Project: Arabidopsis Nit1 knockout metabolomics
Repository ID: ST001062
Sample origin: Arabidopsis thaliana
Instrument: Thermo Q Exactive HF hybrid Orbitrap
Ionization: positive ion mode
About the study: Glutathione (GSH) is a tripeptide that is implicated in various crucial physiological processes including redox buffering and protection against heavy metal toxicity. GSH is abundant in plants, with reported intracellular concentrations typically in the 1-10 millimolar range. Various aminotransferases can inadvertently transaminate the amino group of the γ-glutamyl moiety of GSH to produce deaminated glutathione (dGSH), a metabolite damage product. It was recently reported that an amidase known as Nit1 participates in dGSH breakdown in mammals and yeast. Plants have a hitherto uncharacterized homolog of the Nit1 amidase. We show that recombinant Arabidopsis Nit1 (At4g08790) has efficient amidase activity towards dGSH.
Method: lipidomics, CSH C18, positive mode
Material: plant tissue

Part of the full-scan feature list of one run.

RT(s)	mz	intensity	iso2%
605	942.850	8.1e5	-
605	311.274	6.0e5	-
605	806.534	5.5e5	-
605	1010.891	7.6e5	31
605	279.232	5.7e5	-
607	203.180	1.8e6	-
607	299.274	1.7e6	-
607	670.651	1.5e6	-
607	1019.784	1.4e6	40
607	747.608	1.1e6	-
607	327.305	1.0e6	-
607	177.164	7.9e5	-
607	739.581	7.5e5	-
607	149.133	7.5e5	-
607	193.196	6.2e5	-
607	968.865	6.0e5	-
607	135.117	5.2e5	-
607	341.321	5.2e5	-
607	1022.892	2.0e6	-
607	690.620	1.3e6	-
607	339.305	1.1e6	-
607	245.227	1.0e6	-
607	217.195	9.2e5	-
607	219.211	8.6e5	-
607	748.612	8.5e5	-
607	271.242	8.3e5	-
607	205.195	8.2e5	-
607	191.180	7.3e5	-
607	313.290	6.3e5	-
607	163.148	6.2e5	-
607	231.211	6.1e5	-
607	167.034	5.1e5	-
608	1023.895	1.6e6	-
608	994.889	6.3e5	-
609	1027.847	1.0e6	28
609	160.076	6.5e5	-
610	141.001	4.1e6	-
611	681.634	2.2e6	15
612	686.646	3.7e6	12
612	413.267	1.6e6	-
612	1006.860	5.7e5	-
612	754.729	2.2e6	24
612	759.685	1.6e6	-
612	964.850	6.2e5	32
613	425.802	6.2e5	-
614	150.027	3.2e6	-
614	795.737	8.0e5	-
614	756.746	5.3e5	-
614	214.080	1.8e6	-
615	999.812	1.8e6	27
615	950.818	1.1e6	28
615	749.624	1.0e6	15
615	815.747	5.9e5	-
615	279.145	5.4e5	-
616	994.858	4.7e6	28
616	814.745	8.1e5	-
616	381.352	5.8e5	-
617	676.612	1.0e6	-
617	214.102	9.0e5	-
618	675.609	1.8e6	-
618	135.117	5.8e5	-
618	173.156	2.2e6	-
618	845.716	1.6e6	-
618	713.564	1.4e6	-
618	173.160	1.4e6	-
618	173.406	1.2e6	-
618	243.211	1.2e6	-
618	285.258	1.2e6	-
618	299.274	1.1e6	-
618	1071.985	1.1e6	39
618	161.133	1.1e6	-
618	147.117	1.0e6	-
618	175.148	7.6e5	-
618	173.411	7.1e5	-
618	463.431	5.1e5	-
619	1000.850	5.1e6	-
619	135.117	8.6e5	-
619	189.164	6.8e5	-
620	297.258	1.4e6	-
620	1002.857	1.4e6	-
620	257.227	1.3e6	-
620	846.720	1.2e6	-
620	710.682	9.8e5	-
620	327.305	9.0e5	-
620	271.242	8.9e5	-
620	1005.805	8.8e5	-
620	751.717	6.6e5	-
621	203.180	1.8e6	-
621	808.550	1.2e6	-
621	369.352	1.0e6	-
621	191.180	9.9e5	-
621	217.195	9.2e5	-
621	205.195	7.0e5	-
621	747.682	6.0e5	-
621	964.813	5.8e5	-
621	177.164	5.1e5	-
621	666.619	8.0e5	-
622	404.778	6.6e5	-
622	214.100	1.2e6	-
623	367.336	7.3e5	-
